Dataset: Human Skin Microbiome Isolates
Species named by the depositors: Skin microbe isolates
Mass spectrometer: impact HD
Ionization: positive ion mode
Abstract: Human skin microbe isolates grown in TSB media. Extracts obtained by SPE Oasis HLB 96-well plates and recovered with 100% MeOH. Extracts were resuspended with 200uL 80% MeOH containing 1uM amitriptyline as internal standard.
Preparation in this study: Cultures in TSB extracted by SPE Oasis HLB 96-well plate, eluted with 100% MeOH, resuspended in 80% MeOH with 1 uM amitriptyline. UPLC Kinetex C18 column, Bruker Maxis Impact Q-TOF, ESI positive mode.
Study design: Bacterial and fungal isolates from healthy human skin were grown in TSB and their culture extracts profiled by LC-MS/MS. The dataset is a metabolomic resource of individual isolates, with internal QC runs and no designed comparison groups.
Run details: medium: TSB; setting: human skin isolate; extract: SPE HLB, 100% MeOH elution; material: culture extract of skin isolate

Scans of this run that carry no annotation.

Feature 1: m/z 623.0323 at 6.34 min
# strong (over 50%)
540.0038; 623.0320
# medium (15 to 50%)
393.9644; 413.9715; 415.9662; 455.9826; 475.9887; 477.9846; 558.0147
# weak (up to 15%)
125.9656; 245.9218; 269.9235; 289.9312; 290.9144; 291.9284; 329.9474; 331.9441; 333.9416; 351.9514; 352.9349; 353.9495; 373.9573; 391.9669; 395.9573; 457.9795; 478.9859; 541.0064; 559.0173

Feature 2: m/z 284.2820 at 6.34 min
# strong (over 50%)
284.2820
# weak (up to 15%)
69.0377; 88.0443; 102.0629; 116.0792

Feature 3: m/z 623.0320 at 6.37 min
# strong (over 50%)
540.0039; 623.0311
# medium (15 to 50%)
331.9445; 393.9635; 455.9832; 475.9900; 477.9855; 558.0155
# weak (up to 15%)
269.9250; 287.9367; 289.9313; 290.9177; 291.9260; 311.9356; 329.9488; 333.9383; 351.9500; 352.9380; 353.9468; 354.9321; 373.9579; 395.9587; 413.9689; 415.9655; 457.9783; 478.9843; 541.0080; 559.0204

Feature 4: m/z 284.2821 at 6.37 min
# strong (over 50%)
284.2831
# weak (up to 15%)
79.0229; 83.0539; 88.0447; 102.0627; 172.1485

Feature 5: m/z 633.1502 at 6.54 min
# strong (over 50%)
633.1497
# weak (up to 15%)
184.8703; 214.9538; 284.8000; 361.0215; 630.4681; 631.4747

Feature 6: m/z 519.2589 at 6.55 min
# strong (over 50%)
519.2601
# weak (up to 15%)
80.9157; 172.9588; 184.8691; 284.8020; 517.3210; 517.3576

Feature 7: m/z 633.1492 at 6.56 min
# strong (over 50%)
633.1510
# weak (up to 15%)
80.9164; 172.9542; 200.9370; 214.9522; 294.8585; 329.2323

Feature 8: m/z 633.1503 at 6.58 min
# strong (over 50%)
633.1501
# weak (up to 15%)
184.8687; 214.9501; 223.0422; 329.2324; 330.2384; 357.0634; 631.4528

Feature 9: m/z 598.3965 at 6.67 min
# strong (over 50%)
598.3954
# weak (up to 15%)
111.0538; 184.8697; 196.9788; 214.9490; 228.9680; 312.3146; 519.2618; 520.2598; 554.3762; 596.5931

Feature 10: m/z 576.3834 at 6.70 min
# strong (over 50%)
576.3824
# weak (up to 15%)
104.9645; 123.0145; 146.9777; 172.9556; 177.0941; 184.8747; 235.0381; 413.2569; 519.2609; 532.8616; 573.4475

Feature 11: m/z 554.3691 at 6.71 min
# strong (over 50%)
554.3685
# medium (15 to 50%)
551.6304
# weak (up to 15%)
89.0303; 133.0620; 158.9415; 184.8687; 200.9348; 214.9488; 266.8799; 413.2579; 510.8397; 550.6293; 551.2664; 551.3155; 551.3505; 552.6412

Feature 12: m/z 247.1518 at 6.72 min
# strong (over 50%)
124.0611
# medium (15 to 50%)
148.0633
# weak (up to 15%)
66.0018; 83.0300; 107.0317; 120.0538; 125.0683; 149.0638; 154.0517; 165.0911

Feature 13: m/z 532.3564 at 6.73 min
# strong (over 50%)
532.3552
# weak (up to 15%)
158.9415; 184.8686; 200.9305; 254.9701; 282.2699; 377.1778; 414.2629; 419.2285; 495.2938; 529.4356

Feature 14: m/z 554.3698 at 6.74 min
# strong (over 50%)
554.3695
# weak (up to 15%)
184.8703; 188.0842; 193.0667; 200.9328; 214.9487; 226.8562; 266.8828; 283.2433; 413.2645; 510.3398; 510.8380; 551.2866; 551.6305; 552.6322

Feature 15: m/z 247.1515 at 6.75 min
# strong (over 50%)
124.0612
# medium (15 to 50%)
148.0642
# weak (up to 15%)
83.0299; 98.0311; 107.0322; 120.0548; 125.0628; 154.0492; 165.0918; 189.0942; 206.1186

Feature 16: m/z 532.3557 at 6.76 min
# strong (over 50%)
532.3546
# medium (15 to 50%)
495.2933
# weak (up to 15%)
104.9683; 184.8697; 196.9735; 252.8595; 282.2660; 363.1634; 473.3042; 496.3058; 529.4211

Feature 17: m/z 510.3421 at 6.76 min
# strong (over 50%)
510.3407
# weak (up to 15%)
83.0556; 104.9625; 123.0139; 167.0501; 184.8660; 228.2179; 256.2508; 257.2587; 283.2515; 311.2874; 371.1572

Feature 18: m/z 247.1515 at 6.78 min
# strong (over 50%)
124.0607
# medium (15 to 50%)
148.0654
# weak (up to 15%)
83.0290; 107.0322; 120.0530; 125.0655; 154.0512; 165.0908

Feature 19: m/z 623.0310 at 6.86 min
# strong (over 50%)
540.0031; 623.0327
# medium (15 to 50%)
393.9633; 413.9702; 455.9846; 475.9886; 477.9861; 558.0158
# weak (up to 15%)
125.9671; 204.9555; 269.9233; 287.9362; 289.9328; 290.9141; 291.9256; 309.9410; 329.9478; 331.9446; 333.9392; 351.9521; 353.9490; 371.9630; 373.9560; 395.9591; 415.9662; 457.9782; 478.9856; 541.0057

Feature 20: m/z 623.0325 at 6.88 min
# strong (over 50%)
540.0033; 623.0315
# medium (15 to 50%)
393.9635; 413.9730; 415.9669; 455.9849; 475.9889; 477.9852; 558.0136
# weak (up to 15%)
125.9648; 269.9221; 287.9369; 289.9286; 290.9142; 291.9272; 329.9482; 331.9437; 333.9425; 349.9550; 351.9509; 352.9351; 353.9466; 373.9574; 391.9692; 411.9759; 457.9813; 478.9821; 541.0104

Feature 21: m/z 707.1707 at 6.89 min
# strong (over 50%)
707.1712
# weak (up to 15%)
123.0157; 184.8681; 214.9484; 230.9193; 240.9519; 266.8768; 299.0486; 346.7785; 361.0228; 495.2589; 496.2625; 551.3284; 552.3273; 607.3867; 608.3966; 663.4525; 703.5447; 705.3819; 705.4960

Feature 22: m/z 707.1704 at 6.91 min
# strong (over 50%)
707.1705
# weak (up to 15%)
184.8663; 209.0605; 214.9498; 240.9514; 244.9379; 284.8012; 285.0010; 295.1480; 299.0536; 300.0550; 311.2796; 343.0102; 346.7768; 355.0605; 357.0606; 359.0203; 361.0049; 495.2639; 496.2645; 551.3248; 607.3914; 608.3898; 663.4715; 664.4647; 704.4721; 705.3815; 705.5154

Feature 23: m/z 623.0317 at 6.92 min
# strong (over 50%)
540.0037; 623.0308
# medium (15 to 50%)
393.9628; 455.9816; 475.9897; 477.9841; 558.0134
# weak (up to 15%)
125.9666; 269.9258; 287.9344; 289.9304; 331.9446; 351.9507; 353.9472; 395.9581; 413.9687; 415.9660; 478.9827; 541.0078

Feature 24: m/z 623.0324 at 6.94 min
# strong (over 50%)
540.0034; 623.0317
# medium (15 to 50%)
393.9632; 413.9703; 455.9825; 475.9889; 477.9851; 558.0150
# weak (up to 15%)
125.9648; 245.9230; 269.9233; 287.9343; 289.9324; 291.9245; 309.9421; 311.9349; 329.9472; 331.9444; 333.9387; 351.9501; 353.9484; 373.9558; 391.9694; 395.9579; 415.9652; 457.9800; 541.0048; 559.0187

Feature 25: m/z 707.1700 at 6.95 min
# strong (over 50%)
707.1713
# medium (15 to 50%)
551.3295
# weak (up to 15%)
184.8696; 214.9474; 240.9471; 334.8678; 439.2022; 495.2606; 607.3923; 608.3968; 663.4536; 664.4544; 705.3902; 705.4631

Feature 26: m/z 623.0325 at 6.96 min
# strong (over 50%)
540.0046; 623.0309
# medium (15 to 50%)
393.9636; 413.9730; 415.9653; 455.9826; 475.9907; 477.9853; 558.0162
# weak (up to 15%)
125.9666; 184.8707; 269.9249; 287.9310; 289.9310; 290.9135; 291.9262; 292.9103; 309.9403; 329.9483; 331.9436; 333.9406; 351.9515; 353.9463; 411.9714; 457.9767; 478.9816; 541.0045; 542.0117

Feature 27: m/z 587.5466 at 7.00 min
# strong (over 50%)
587.5468
# medium (15 to 50%)
519.2579; 520.2645
# weak (up to 15%)
104.9650; 184.8713; 240.9530; 437.1901; 519.7742; 521.2634; 558.0060; 584.3866; 585.4579; 585.4899; 585.5273

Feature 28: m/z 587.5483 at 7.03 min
# strong (over 50%)
587.5472
# medium (15 to 50%)
519.2586
# weak (up to 15%)
104.9647; 172.9585; 184.8696; 186.9752; 214.9520; 252.8612; 520.2641; 521.2581; 585.4379; 585.4896

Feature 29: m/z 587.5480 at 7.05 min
# strong (over 50%)
587.5481
# medium (15 to 50%)
519.2601
# weak (up to 15%)
184.8704; 520.2606; 529.4680; 553.3622; 558.0118; 585.4432; 585.5461

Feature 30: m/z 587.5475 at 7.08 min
# strong (over 50%)
587.5475
# medium (15 to 50%)
519.2603
# weak (up to 15%)
90.9483; 104.9645; 158.9395; 172.9578; 184.8683; 266.8748; 441.2917; 520.2612; 521.2631; 558.0052; 584.3030; 585.4408; 585.5190

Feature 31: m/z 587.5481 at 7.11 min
# strong (over 50%)
587.5486
# weak (up to 15%)
104.9648; 172.9581; 177.0283; 182.8741; 184.8679; 200.9346; 214.9506; 252.8613; 346.7822; 375.3235; 519.2565; 520.2605; 521.2684; 558.0119; 585.3962; 585.4261; 585.4785; 585.5250

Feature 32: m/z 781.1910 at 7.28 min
# strong (over 50%)
781.1909
# weak (up to 15%)
116.1164; 214.9501; 240.9536; 284.7987; 355.0571; 373.0856; 778.4027

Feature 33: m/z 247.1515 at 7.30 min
# strong (over 50%)
124.0617
# medium (15 to 50%)
148.0624
# weak (up to 15%)
83.0287; 107.0324; 125.0644; 165.0918

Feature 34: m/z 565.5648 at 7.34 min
# strong (over 50%)
282.2677; 310.3004
# medium (15 to 50%)
184.8690; 281.2832; 283.2688; 299.2931; 309.3164; 311.3021; 327.3266
# weak (up to 15%)
104.9645; 156.9619; 172.9585; 176.9963; 186.9769; 214.9492; 252.8614; 267.2591; 284.2761; 300.3005; 328.3367; 562.2963; 562.3746; 563.3135; 563.3552

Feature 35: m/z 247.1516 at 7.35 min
# strong (over 50%)
124.0608
# medium (15 to 50%)
148.0639
# weak (up to 15%)
83.0297; 107.0323; 120.0554; 125.0630; 165.0924; 184.8700; 189.0963

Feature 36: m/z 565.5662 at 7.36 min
# strong (over 50%)
282.2663; 310.2998
# medium (15 to 50%)
184.8690; 281.2854; 283.2712; 299.2934; 309.3185; 311.3040; 327.3290
# weak (up to 15%)
90.9461; 104.9645; 158.9440; 172.9593; 282.1384; 284.8003; 312.3026; 328.3302; 563.3032; 563.3528; 565.5605

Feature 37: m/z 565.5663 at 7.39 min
# strong (over 50%)
282.2674; 310.3002
# medium (15 to 50%)
283.2690; 299.2938; 309.3185; 311.3018; 327.3262
# weak (up to 15%)
64.9425; 90.9469; 104.9636; 123.0163; 172.9594; 184.8699; 214.9544; 281.2814; 284.2879; 312.3060; 563.3546; 563.4016; 565.5679

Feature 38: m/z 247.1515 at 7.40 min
# strong (over 50%)
124.0608
# medium (15 to 50%)
148.0633
# weak (up to 15%)
66.0001; 83.0292; 107.0329; 125.0626; 165.0923

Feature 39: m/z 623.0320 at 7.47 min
# strong (over 50%)
540.0028; 623.0319
# medium (15 to 50%)
393.9608; 413.9729; 455.9835; 475.9912; 477.9856; 558.0126
# weak (up to 15%)
125.9657; 184.8705; 200.9327; 214.9511; 252.8629; 266.8837; 274.9179; 287.9370; 289.9311; 291.9246; 309.9395; 329.9474; 331.9426; 351.9483; 415.9673; 416.9542; 541.0078; 553.4582; 559.0123; 621.4233

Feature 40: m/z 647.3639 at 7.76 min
# strong (over 50%)
647.3646
# weak (up to 15%)
90.9471; 104.9643; 158.9414; 172.9584; 184.8690; 186.9757; 196.9767; 200.9353; 228.9619; 266.8771; 608.4160; 645.4927; 645.5464

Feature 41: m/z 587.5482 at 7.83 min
# strong (over 50%)
587.5481
# medium (15 to 50%)
519.2601
# weak (up to 15%)
104.9643; 134.9745; 158.9440; 172.9592; 176.0461; 184.8690; 214.9468; 217.0630; 240.9503; 268.9902; 366.8088; 474.3019; 520.2606; 521.2716; 554.3613; 584.8970; 585.4612; 585.5299

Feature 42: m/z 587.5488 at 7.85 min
# strong (over 50%)
587.5477
# medium (15 to 50%)
519.2568; 520.2622
# weak (up to 15%)
90.9464; 104.9647; 134.9810; 158.9410; 172.9577; 184.8706; 186.9760; 216.9046; 221.9577; 226.9345; 315.1887; 437.1979; 474.3164; 521.2653; 584.2978; 585.3965; 585.4584; 585.5388

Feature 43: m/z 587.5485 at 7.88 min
# strong (over 50%)
587.5477
# medium (15 to 50%)
519.2587
# weak (up to 15%)
90.9453; 104.9639; 172.9608; 186.9734; 196.9738; 200.9360; 230.9196; 231.0430; 240.9515; 474.3087; 520.2610; 521.2598; 585.3460; 585.4431; 585.5330

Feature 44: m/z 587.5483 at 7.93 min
# strong (over 50%)
587.5488
# medium (15 to 50%)
519.2592; 520.2629
# weak (up to 15%)
90.9453; 104.9634; 158.9417; 172.9587; 175.0133; 184.8701; 196.9726; 226.9361; 231.0456; 240.9503; 371.1565; 437.1893; 474.3167; 521.2615; 583.8948; 585.3227; 585.4456; 585.5273

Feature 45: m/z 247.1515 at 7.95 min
# strong (over 50%)
124.0612
# medium (15 to 50%)
148.0636
# weak (up to 15%)
83.0295; 107.0333; 125.0632; 165.0909; 189.0960

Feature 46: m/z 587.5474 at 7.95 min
# strong (over 50%)
587.5477
# medium (15 to 50%)
519.2581; 520.2621
# weak (up to 15%)
90.9463; 104.9641; 158.9441; 172.9591; 186.9758; 196.9753; 200.9308; 240.9560; 521.2682; 585.2911; 585.3569; 585.3875; 585.4461; 585.5261

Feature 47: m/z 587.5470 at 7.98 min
# strong (over 50%)
587.5467
# medium (15 to 50%)
519.2570; 520.2617
# weak (up to 15%)
104.9625; 123.0153; 158.9396; 166.9894; 172.9570; 184.8709; 186.9763; 214.9499; 254.9658; 301.0597; 437.1935; 521.2567; 584.2993; 585.4485; 585.5250

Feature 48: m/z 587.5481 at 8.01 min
# strong (over 50%)
519.2577; 587.5475
# medium (15 to 50%)
520.2635
# weak (up to 15%)
90.9471; 104.9643; 128.9297; 165.0728; 172.9581; 175.0127; 184.8657; 186.9758; 196.9724; 200.9310; 214.9507; 521.2638; 585.3969; 585.4469; 585.5274

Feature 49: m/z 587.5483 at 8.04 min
# strong (over 50%)
587.5469
# medium (15 to 50%)
519.2576
# weak (up to 15%)
158.9417; 172.9587; 184.8678; 186.9744; 214.9475; 240.9499; 371.1512; 520.2624; 521.2646; 584.5066; 585.4483; 585.5269

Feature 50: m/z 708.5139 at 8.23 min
# strong (over 50%)
495.2628; 551.3268; 607.3904; 663.4553
# medium (15 to 50%)
439.1983; 496.2677; 552.3284; 608.3946; 664.4568
# weak (up to 15%)
104.9635; 158.9439; 172.9583; 186.9743; 196.9767; 200.9345; 214.9473; 226.9361; 240.9539; 254.9690; 383.1335; 440.2017; 497.2756; 553.3347; 609.3940; 665.4583; 705.3799; 706.3763; 706.4714

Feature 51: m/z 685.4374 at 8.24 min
# strong (over 50%)
685.4368
